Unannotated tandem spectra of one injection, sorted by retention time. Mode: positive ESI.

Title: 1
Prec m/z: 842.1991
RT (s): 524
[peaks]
200.950, 8
226.950, 6
838.199, 47
838.990, 4
839.195, 100
840.197, 78
842.192, 24

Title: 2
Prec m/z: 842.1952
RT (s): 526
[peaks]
184.073, 5
200.951, 5
216.918, 5
226.953, 17
838.064, 4
838.194, 78
839.057, 10
839.193, 100
840.049, 7
840.198, 93
842.199, 26

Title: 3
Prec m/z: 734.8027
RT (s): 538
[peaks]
135.005, 6
158.972, 23
159.968, 6
184.070, 8
200.945, 13
226.916, 12
226.952, 100
262.942, 5
294.934, 9
349.033, 5
363.921, 9
394.764, 5
404.908, 8
533.495, 5

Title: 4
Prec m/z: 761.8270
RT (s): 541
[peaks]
158.972, 7
184.075, 100
185.072, 5
200.953, 5
216.928, 12
218.925, 6
226.953, 35
284.906, 4
299.065, 5
301.059, 4
352.809, 9
352.893, 6

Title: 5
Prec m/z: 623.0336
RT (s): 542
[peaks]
158.967, 23
216.927, 35
226.952, 48
287.951, 17
340.362, 15
393.975, 22
413.985, 19
455.993, 30
475.996, 22
477.986, 32
539.927, 15
540.003, 100
558.016, 23
623.034, 81

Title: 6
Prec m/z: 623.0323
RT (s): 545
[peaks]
184.891, 16
216.926, 44
226.950, 38
393.964, 35
413.954, 16
413.980, 20
455.975, 14
457.985, 19
475.986, 25
477.979, 39
539.921, 22
540.004, 95
558.001, 36
623.028, 100

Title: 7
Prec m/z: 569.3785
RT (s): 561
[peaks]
158.924, 6
158.965, 74
159.969, 6
162.060, 11
200.953, 11
226.894, 16
226.952, 100
252.872, 11
311.293, 13
362.929, 8
457.249, 24
458.270, 11
499.364, 6
569.372, 28

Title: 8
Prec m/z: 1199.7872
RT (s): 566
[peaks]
175.030, 2
311.931, 2
953.498, 2
1063.255, 2
1064.241, 2
1196.247, 2
1197.768, 3
1199.780, 100

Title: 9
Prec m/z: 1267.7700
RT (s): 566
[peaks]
216.924, 6
294.856, 5
294.917, 5
1197.725, 7
1199.779, 100
1200.608, 6
1200.704, 12
1200.780, 58
1201.747, 23
1202.774, 11

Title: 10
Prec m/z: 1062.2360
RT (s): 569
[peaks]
158.963, 8
216.928, 9
226.952, 46
244.981, 9
357.052, 11
362.924, 13
371.102, 8
420.892, 8
430.090, 8
447.908, 11
488.869, 8
514.889, 8
1059.257, 7
1062.228, 100

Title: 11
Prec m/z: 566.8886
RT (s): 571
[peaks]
118.010, 5
135.006, 7
148.022, 5
158.944, 16
158.968, 91
176.035, 6
226.953, 100
283.257, 7
284.295, 9
294.933, 6
311.305, 5
364.888, 7
457.214, 5
478.528, 5

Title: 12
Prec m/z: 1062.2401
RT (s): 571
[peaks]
158.969, 7
226.952, 24
285.007, 5
294.948, 8
299.064, 6
352.887, 5
357.068, 6
362.923, 9
373.105, 7
420.880, 6
430.900, 8
431.058, 5
447.917, 6
1062.241, 100

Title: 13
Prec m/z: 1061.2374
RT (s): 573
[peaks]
200.950, 6
223.070, 6
226.953, 39
299.047, 6
355.032, 6
355.077, 20
356.069, 11
359.022, 8
361.029, 7
362.925, 6
371.102, 11
373.100, 8
420.894, 7
1061.249, 100

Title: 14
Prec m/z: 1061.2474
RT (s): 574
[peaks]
216.929, 7
223.061, 11
226.955, 31
299.063, 17
355.042, 6
355.073, 15
356.074, 11
357.071, 8
359.022, 11
371.100, 15
372.102, 7
429.088, 7
430.917, 8
1061.239, 100

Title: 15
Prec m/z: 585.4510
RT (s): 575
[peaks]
158.955, 5
176.035, 5
176.080, 5
183.193, 5
184.894, 5
200.965, 5
216.923, 13
226.931, 9
226.948, 10
244.984, 7
252.877, 6
529.366, 7
530.358, 5
585.447, 100

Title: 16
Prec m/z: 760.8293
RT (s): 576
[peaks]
158.972, 13
184.076, 23
186.000, 8
216.924, 42
218.926, 20
226.952, 100
227.960, 6
284.907, 10
294.938, 8
352.905, 16
354.888, 7
362.917, 6
392.897, 6
422.881, 6

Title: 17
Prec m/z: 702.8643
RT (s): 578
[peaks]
158.969, 25
200.955, 6
226.952, 100
227.961, 6
228.959, 4
294.938, 4
362.889, 4
362.932, 11

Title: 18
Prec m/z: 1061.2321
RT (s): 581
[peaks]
223.067, 5
226.952, 12
285.011, 4
299.064, 7
300.065, 4
355.068, 14
356.073, 6
357.067, 6
359.023, 4
360.037, 4
371.102, 5
429.088, 5
431.087, 4
1061.229, 100

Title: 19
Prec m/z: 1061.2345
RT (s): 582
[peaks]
226.947, 4
299.068, 8
300.060, 4
355.070, 14
356.068, 12
357.058, 6
359.031, 7
371.098, 10
372.098, 8
373.098, 7
429.092, 6
430.098, 3
431.089, 5
1061.234, 100

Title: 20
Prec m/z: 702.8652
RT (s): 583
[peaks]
158.965, 18
226.954, 100
227.956, 5
294.940, 7
362.930, 13
430.910, 5

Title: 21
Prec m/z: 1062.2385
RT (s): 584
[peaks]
226.954, 10
299.070, 3
300.078, 3
355.068, 7
356.076, 6
357.069, 5
359.021, 3
361.029, 3
371.094, 5
373.095, 3
374.083, 4
429.086, 3
445.122, 3
1062.236, 100

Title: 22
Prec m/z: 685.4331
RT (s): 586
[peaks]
685.433, 100

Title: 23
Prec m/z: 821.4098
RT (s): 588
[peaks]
226.954, 7
685.286, 7
685.434, 100
686.435, 45
687.428, 13

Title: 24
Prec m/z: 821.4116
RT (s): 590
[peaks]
158.971, 9
216.928, 17
226.930, 6
226.960, 13
270.978, 6
352.902, 8
559.495, 5
685.324, 6
685.439, 100
686.240, 5
686.446, 43
687.440, 9
688.429, 6
726.481, 4

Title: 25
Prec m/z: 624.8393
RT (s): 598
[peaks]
158.967, 19
216.922, 17
218.917, 10
226.954, 30
301.134, 12
413.991, 6
415.960, 6
475.963, 6
540.002, 21
558.010, 6
621.914, 9
622.029, 100
623.034, 26
623.335, 6

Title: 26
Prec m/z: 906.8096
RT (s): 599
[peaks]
158.950, 4
158.971, 15
200.960, 6
226.951, 100
265.255, 4
294.942, 13
362.923, 43
363.936, 6
430.903, 52
498.903, 11
566.886, 8
603.494, 4
625.515, 4
736.787, 5

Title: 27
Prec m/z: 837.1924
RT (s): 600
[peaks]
158.969, 10
226.953, 100
227.958, 6
239.098, 5
294.943, 12
362.918, 15
430.916, 15
837.193, 16

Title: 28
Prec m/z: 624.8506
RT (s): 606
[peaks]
158.972, 9
200.958, 9
216.924, 18
226.954, 26
301.139, 12
331.948, 8
393.973, 9
475.961, 5
477.991, 7
540.003, 12
558.014, 5
621.947, 12
622.029, 100
623.036, 25

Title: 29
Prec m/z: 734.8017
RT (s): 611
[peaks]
135.002, 8
158.971, 12
190.937, 4
200.952, 11
216.918, 7
226.953, 100
256.911, 7
260.948, 6
270.968, 6
294.940, 8
362.909, 8
392.873, 8
430.909, 7
438.923, 5

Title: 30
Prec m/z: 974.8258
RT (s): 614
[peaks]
134.999, 7
158.965, 23
200.951, 8
226.951, 100
267.127, 7
294.941, 15
295.930, 9
296.997, 7
362.841, 9
362.922, 40
430.908, 46
498.901, 17
634.880, 14
907.765, 14

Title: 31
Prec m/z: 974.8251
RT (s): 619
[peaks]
135.004, 7
200.963, 8
226.953, 100
227.957, 6
294.941, 12
362.925, 28
430.854, 7
430.910, 20
498.894, 14
566.893, 15
634.878, 7
907.755, 8
908.772, 9
909.755, 7

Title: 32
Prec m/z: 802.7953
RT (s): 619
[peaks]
158.964, 24
200.957, 17
226.906, 11
226.954, 100
243.952, 5
270.957, 6
270.982, 7
284.911, 5
294.934, 9
362.927, 17
392.898, 5
406.970, 5
558.895, 5
799.339, 5

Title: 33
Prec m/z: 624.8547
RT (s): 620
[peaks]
158.965, 14
200.956, 12
216.924, 36
218.921, 16
226.950, 36
301.148, 23
415.977, 9
455.991, 9
476.011, 8
539.998, 24
541.013, 8
621.920, 12
622.031, 100
623.032, 18

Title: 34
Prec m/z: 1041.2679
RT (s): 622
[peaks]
226.950, 45
294.929, 6
355.068, 5
362.916, 20
430.912, 29
498.897, 18
566.787, 6
566.890, 8
634.878, 8
907.788, 10
908.788, 6
1039.264, 6
1039.324, 6
1041.268, 100

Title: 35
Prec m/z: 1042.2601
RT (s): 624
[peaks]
158.969, 8
226.954, 27
362.927, 23
430.915, 69
498.902, 34
566.885, 20
634.828, 7
634.878, 24
702.859, 16
770.857, 13
907.758, 15
908.777, 9
1039.286, 10
1042.273, 100

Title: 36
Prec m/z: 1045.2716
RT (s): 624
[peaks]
226.950, 41
362.880, 9
362.927, 29
430.880, 12
430.913, 25
498.899, 10
907.790, 10
908.790, 10
1041.019, 11
1041.277, 68
1042.030, 11
1042.270, 85
1043.263, 100
1045.277, 28

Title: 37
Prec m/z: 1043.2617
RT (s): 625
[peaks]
158.966, 6
200.954, 10
216.927, 8
226.952, 71
294.946, 13
362.923, 31
430.911, 57
498.900, 33
566.887, 12
907.772, 12
908.767, 10
1040.189, 7
1041.257, 100
1043.258, 82

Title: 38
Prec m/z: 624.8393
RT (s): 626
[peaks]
158.967, 17
216.922, 28
218.923, 5
226.926, 6
226.953, 33
301.137, 25
413.967, 8
455.977, 7
477.985, 6
540.003, 24
558.015, 8
621.914, 6
622.029, 100
623.027, 31

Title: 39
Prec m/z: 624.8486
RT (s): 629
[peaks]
158.967, 32
200.953, 10
216.925, 23
216.976, 7
218.919, 23
226.953, 35
301.146, 23
340.347, 7
349.060, 8
539.914, 8
540.007, 25
621.940, 12
622.033, 100
623.036, 19

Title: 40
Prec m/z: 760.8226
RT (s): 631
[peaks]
158.968, 21
184.081, 15
200.955, 7
216.922, 32
218.923, 15
226.954, 100
227.955, 8
286.030, 7
294.938, 18
352.889, 6
354.893, 7
359.035, 6
362.927, 8
420.853, 6

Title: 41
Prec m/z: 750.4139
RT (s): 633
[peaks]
158.946, 6
158.971, 11
205.043, 5
218.920, 5
226.948, 25
270.967, 9
709.262, 7
709.375, 100
710.198, 5
710.307, 6
710.386, 41
711.309, 10
711.378, 39
712.379, 20

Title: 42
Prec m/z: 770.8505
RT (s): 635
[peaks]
158.968, 15
226.953, 100
294.924, 4
362.925, 15
430.918, 6

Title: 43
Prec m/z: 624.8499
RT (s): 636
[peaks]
158.969, 21
200.953, 13
216.925, 41
218.926, 10
226.955, 55
301.141, 29
393.950, 8
415.972, 8
477.993, 9
539.980, 13
540.017, 12
558.028, 11
622.027, 100
623.034, 29

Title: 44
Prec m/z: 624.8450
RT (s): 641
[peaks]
158.969, 16
200.957, 5
216.921, 22
226.919, 9
226.954, 19
299.185, 6
301.144, 32
349.056, 7
477.984, 11
539.835, 5
540.007, 11
558.028, 7
622.032, 100
623.031, 15

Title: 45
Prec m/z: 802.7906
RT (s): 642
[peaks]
135.005, 8
158.970, 56
200.948, 8
226.954, 100
259.970, 6
260.960, 6
270.990, 8
276.972, 6
277.004, 6
294.941, 8
336.934, 8
362.921, 16
392.893, 7
430.918, 7

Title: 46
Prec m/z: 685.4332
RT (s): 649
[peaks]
158.968, 12
200.950, 7
209.037, 7
226.944, 20
359.035, 7
412.930, 6
619.459, 7
619.529, 11
682.612, 11
682.721, 23
683.542, 7
683.671, 6
683.718, 13
685.438, 100

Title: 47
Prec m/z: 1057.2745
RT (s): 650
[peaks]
158.970, 16
200.953, 11
226.955, 27
270.975, 6
362.929, 6
430.912, 10
447.905, 6
498.899, 6
515.898, 6
1053.204, 6
1054.257, 15
1055.108, 5
1055.282, 100
1057.269, 56

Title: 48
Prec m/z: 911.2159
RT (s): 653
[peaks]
167.058, 4
225.039, 2
226.955, 4
239.097, 6
240.097, 3
299.060, 4
355.074, 5
356.072, 4
357.067, 3
359.033, 3
361.024, 3
429.083, 3
430.091, 3
911.215, 100

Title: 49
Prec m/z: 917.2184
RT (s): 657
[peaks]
913.219, 79
914.217, 100
915.212, 62
917.218, 17

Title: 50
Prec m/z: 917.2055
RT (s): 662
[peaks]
226.951, 4
913.050, 4
913.216, 77
914.217, 100
915.216, 76

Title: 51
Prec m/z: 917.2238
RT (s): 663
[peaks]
913.218, 71
914.033, 5
914.099, 14
914.216, 100
915.213, 75
917.214, 15

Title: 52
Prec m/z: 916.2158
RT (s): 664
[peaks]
912.215, 48
913.214, 100
914.213, 81
916.220, 19

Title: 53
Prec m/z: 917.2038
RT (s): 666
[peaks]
912.212, 4
913.210, 88
914.010, 6
914.214, 100
915.212, 68
917.213, 15

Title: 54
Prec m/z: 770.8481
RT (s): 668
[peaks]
158.968, 18
226.911, 8
226.952, 100
294.939, 12
362.923, 13
430.912, 7

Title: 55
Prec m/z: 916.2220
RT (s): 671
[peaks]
912.220, 44
913.043, 5
913.215, 100
914.216, 62

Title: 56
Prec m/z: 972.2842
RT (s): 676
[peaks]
158.960, 10
200.952, 6
226.896, 6
226.952, 100
227.949, 8
294.946, 14
362.924, 36
363.916, 6
430.866, 13
430.914, 39
465.230, 7
498.832, 7
498.898, 15
566.897, 8

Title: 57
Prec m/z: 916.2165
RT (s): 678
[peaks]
226.953, 6
912.219, 44
913.214, 100
914.053, 5
914.215, 91
916.212, 21

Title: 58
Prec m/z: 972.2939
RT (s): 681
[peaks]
158.969, 11
226.955, 100
294.889, 5
294.934, 10
362.926, 41
363.916, 9
424.997, 4
430.916, 50
431.921, 6
498.907, 20
566.849, 5
566.897, 10
634.860, 6
907.756, 8

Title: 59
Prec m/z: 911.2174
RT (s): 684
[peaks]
167.055, 5
226.952, 12
239.093, 14
240.093, 7
299.058, 12
301.059, 5
355.075, 7
356.065, 6
357.060, 6
359.027, 9
361.019, 5
430.086, 6
431.085, 6
911.213, 100

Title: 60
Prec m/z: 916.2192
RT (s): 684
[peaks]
226.948, 11
912.216, 45
913.026, 6
913.214, 100
914.214, 65
916.209, 16

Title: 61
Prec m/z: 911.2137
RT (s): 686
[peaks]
158.967, 5
167.057, 5
226.952, 16
239.091, 12
299.062, 9
355.073, 8
356.064, 5
357.068, 5
359.024, 9
361.025, 6
362.923, 6
429.087, 5
430.091, 5
911.214, 100

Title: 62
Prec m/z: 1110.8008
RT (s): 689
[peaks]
135.008, 9
204.979, 7
226.953, 100
362.929, 37
430.909, 67
431.912, 8
432.923, 7
498.812, 7
498.904, 17
566.888, 37
567.844, 7
634.848, 17
702.875, 14
705.246, 7

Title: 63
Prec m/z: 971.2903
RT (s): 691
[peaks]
158.969, 10
161.969, 5
226.906, 6
226.954, 100
227.948, 5
294.940, 18
327.019, 5
362.865, 7
362.928, 50
426.027, 5
430.914, 22
498.839, 5
498.904, 8
566.895, 6

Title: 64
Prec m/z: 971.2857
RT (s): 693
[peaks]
132.997, 5
158.965, 9
159.968, 7
226.953, 100
227.955, 12
294.937, 9
362.890, 7
362.930, 37
430.858, 9
430.915, 42
498.871, 9
498.907, 18
566.839, 7
566.872, 10

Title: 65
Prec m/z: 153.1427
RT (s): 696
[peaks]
95.042, 5
96.090, 11
109.060, 7
125.115, 12
153.143, 100

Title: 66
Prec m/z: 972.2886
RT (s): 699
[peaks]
158.965, 10
216.915, 5
226.954, 100
292.962, 5
294.948, 16
362.928, 41
363.925, 7
430.799, 5
430.905, 36
498.900, 15
566.882, 5
634.871, 6

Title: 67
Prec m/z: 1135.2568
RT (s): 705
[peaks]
226.949, 97
294.924, 32
297.076, 37
299.055, 89
355.067, 100
356.069, 80
357.078, 36
359.035, 42
362.946, 48
371.094, 30
372.103, 52
430.062, 36
430.913, 34
445.110, 53

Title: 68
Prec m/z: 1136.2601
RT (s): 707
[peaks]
226.954, 14
299.075, 7
302.999, 4
355.068, 11
356.044, 5
356.079, 5
357.062, 5
358.080, 5
371.112, 5
372.103, 4
373.103, 6
375.105, 5
429.084, 5
1136.269, 100

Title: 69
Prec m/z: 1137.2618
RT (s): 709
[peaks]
225.037, 5
226.957, 16
299.062, 6
356.071, 5
357.077, 5
358.062, 6
359.021, 7
371.102, 8
430.094, 7
430.912, 8
432.074, 4
1135.095, 7
1135.255, 77
1137.262, 100

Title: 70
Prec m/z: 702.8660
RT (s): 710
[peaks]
158.967, 33
226.952, 100
294.933, 7
362.927, 11
430.915, 5

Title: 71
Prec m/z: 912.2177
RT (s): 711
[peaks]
167.061, 6
226.954, 18
239.093, 9
240.101, 5
294.937, 8
299.060, 11
355.069, 10
356.072, 6
357.043, 7
357.071, 14
360.033, 8
362.924, 6
430.085, 5
912.221, 100

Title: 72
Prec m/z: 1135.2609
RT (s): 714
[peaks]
226.959, 9
299.057, 7
355.067, 25
356.076, 12
357.066, 7
359.024, 14
360.026, 5
362.922, 10
371.100, 20
372.105, 9
373.080, 10
429.086, 11
445.119, 11
1135.259, 100

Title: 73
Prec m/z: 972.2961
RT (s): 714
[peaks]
158.966, 9
226.954, 100
270.983, 5
294.940, 23
362.922, 28
363.928, 5
429.948, 5
430.914, 35
431.929, 4
498.896, 14
566.882, 11
566.931, 6
634.883, 7

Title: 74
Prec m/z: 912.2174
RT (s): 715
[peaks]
167.055, 14
226.952, 29
239.095, 16
241.098, 10
270.968, 8
284.008, 8
285.015, 9
294.944, 8
299.060, 10
300.071, 8
301.067, 8
357.070, 10
359.025, 9
912.220, 100

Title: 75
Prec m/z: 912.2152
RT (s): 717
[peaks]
158.970, 9
167.066, 7
226.952, 44
227.958, 7
228.958, 8
239.101, 13
294.939, 12
312.052, 9
355.066, 10
356.072, 14
357.065, 11
362.931, 8
430.085, 10
912.204, 100

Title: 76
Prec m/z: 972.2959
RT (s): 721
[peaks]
158.969, 13
226.910, 12
226.955, 100
294.913, 5
294.941, 12
362.924, 60
363.921, 4
430.796, 5
430.909, 48
498.897, 14
566.892, 16
634.896, 5

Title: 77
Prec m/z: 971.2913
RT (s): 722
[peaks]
158.964, 9
226.954, 100
227.962, 7
294.945, 20
362.866, 4
362.930, 27
430.835, 5
430.911, 39
498.913, 8
566.901, 7
634.873, 6
907.784, 4

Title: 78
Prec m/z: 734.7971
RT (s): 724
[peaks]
120.991, 6
132.993, 6
158.967, 25
162.998, 6
200.960, 5
226.953, 100
227.958, 8
243.063, 6
243.941, 7
256.903, 6
294.931, 6
362.894, 7
362.926, 11
430.912, 6

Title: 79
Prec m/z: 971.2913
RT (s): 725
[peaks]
158.968, 13
216.923, 5
226.953, 100
270.986, 4
294.932, 14
362.878, 7
362.926, 50
379.924, 5
422.892, 7
430.916, 48
499.901, 6
566.893, 16
634.851, 4
702.878, 4

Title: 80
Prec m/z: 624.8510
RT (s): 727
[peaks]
158.966, 27
200.958, 22
216.924, 17
226.955, 48
301.140, 20
331.942, 8
351.967, 13
393.965, 8
475.994, 11
540.009, 21
557.993, 8
558.026, 11
622.032, 100
623.029, 33

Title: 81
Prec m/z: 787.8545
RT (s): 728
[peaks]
158.966, 31
176.059, 7
184.078, 6
200.960, 12
226.951, 100
227.955, 6
242.948, 7
243.940, 31
294.938, 13
311.930, 11
362.880, 6
362.926, 8
379.906, 6
447.898, 12

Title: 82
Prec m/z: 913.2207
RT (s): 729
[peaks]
158.965, 21
200.957, 28
216.926, 10
226.954, 59
227.946, 8
270.970, 8
294.943, 8
336.913, 12
362.926, 9
369.891, 8
437.877, 9
573.837, 8
911.219, 95
913.216, 100

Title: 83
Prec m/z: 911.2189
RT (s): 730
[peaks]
158.966, 16
200.954, 18
216.926, 7
226.954, 86
227.959, 6
283.012, 4
294.942, 10
336.929, 7
362.929, 10
430.906, 11
472.911, 5
498.899, 4
566.888, 5
911.215, 100

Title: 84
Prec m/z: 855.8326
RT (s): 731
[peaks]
158.966, 29
200.956, 15
226.896, 7
226.952, 100
243.945, 21
294.914, 7
294.937, 7
310.929, 15
311.928, 7
336.911, 7
362.928, 17
430.915, 9
446.889, 9
447.913, 15

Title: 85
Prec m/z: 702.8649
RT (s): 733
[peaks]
158.968, 26
226.952, 100
227.957, 4
294.935, 4
362.926, 14
430.908, 5

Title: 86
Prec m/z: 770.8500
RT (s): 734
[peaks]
158.968, 15
226.953, 100
294.937, 5
362.924, 20
430.916, 10

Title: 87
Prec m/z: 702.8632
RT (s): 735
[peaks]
158.967, 19
226.953, 100
294.937, 5
362.925, 10
430.913, 6

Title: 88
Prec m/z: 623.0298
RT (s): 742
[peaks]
287.948, 13
289.939, 9
331.947, 10
351.951, 14
393.969, 28
413.979, 19
415.973, 18
455.984, 20
475.996, 26
477.990, 42
540.005, 97
541.005, 17
558.024, 44
623.031, 100

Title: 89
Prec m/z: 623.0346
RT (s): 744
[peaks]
287.947, 9
331.956, 17
353.951, 10
393.969, 25
413.975, 16
415.967, 18
455.989, 18
457.981, 13
475.995, 27
477.987, 38
540.005, 100
541.009, 12
558.014, 40
623.031, 91

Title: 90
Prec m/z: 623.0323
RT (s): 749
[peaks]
289.945, 8
331.952, 17
351.960, 10
353.952, 8
393.972, 23
413.978, 14
415.971, 18
455.989, 26
475.994, 24
477.988, 37
540.005, 100
541.009, 14
558.019, 39
623.034, 84

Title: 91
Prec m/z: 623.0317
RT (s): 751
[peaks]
289.942, 8
331.957, 11
351.960, 12
393.971, 24
413.979, 20
415.972, 13
455.988, 23
457.982, 8
475.992, 21
477.991, 42
540.006, 100
541.008, 10
558.017, 33
623.032, 92

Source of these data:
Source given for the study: animalia
Instrument: maXis
Preparation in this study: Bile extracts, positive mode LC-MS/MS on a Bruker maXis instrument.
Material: bile
Method: positive mode LC-MS/MS, maXis
Title: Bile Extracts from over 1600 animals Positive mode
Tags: Bile Acids, Animals, Bile Salts
